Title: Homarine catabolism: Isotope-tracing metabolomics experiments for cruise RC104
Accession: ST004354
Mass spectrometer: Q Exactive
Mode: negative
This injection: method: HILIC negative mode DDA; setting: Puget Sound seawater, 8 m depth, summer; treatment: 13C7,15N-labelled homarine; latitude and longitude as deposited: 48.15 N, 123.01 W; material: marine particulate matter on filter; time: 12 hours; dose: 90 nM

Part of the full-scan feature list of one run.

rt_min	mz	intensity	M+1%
17.06	242.4232	1.4e4	-
17.06	160.9533	1.2e4	-
17.06	266.9200	1.2e4	-
17.08	157.0510	6.7e4	-
17.08	212.2361	3.8e4	-
17.08	212.0188	2.7e4	-
17.08	184.0621	1.7e4	-
17.08	212.1232	1.6e4	-
17.08	245.9133	1.5e4	-
17.08	143.0350	1.4e4	-
17.08	237.1239	1.3e4	-
17.08	304.8860	1.3e4	-
17.08	142.0399	1.3e4	-
17.10	61.1150	7.7e4	-
17.12	212.8742	4.8e4	-
17.12	211.2789	4.7e4	-
17.12	261.9129	1.9e4	-
17.14	61.0172	5.4e4	-
17.14	300.9236	1.6e4	-
17.14	228.9330	1.5e4	-
17.14	322.9181	1.3e4	-
17.18	102.0547	4.5e4	-
17.18	94.0285	2.5e4	-
17.21	118.0034	1.8e4	-
17.21	222.9142	1.7e4	-
17.21	76.9867	1.7e4	-
17.21	76.0027	1.7e4	-
17.21	230.9542	1.6e4	-
17.21	318.8861	1.3e4	-
17.21	154.0611	1.3e4	-
17.21	273.9249	1.3e4	-
17.21	147.0552	1.1e4	-
17.23	157.0104	1.6e4	-
17.23	274.9217	1.5e4	-
17.25	61.0255	2.3e4	-
17.25	69.0081	2.1e4	-
17.25	297.8962	1.4e4	-
17.25	338.8956	1.3e4	-
17.27	118.0398	7.6e4	-
17.27	202.0727	3.3e4	-
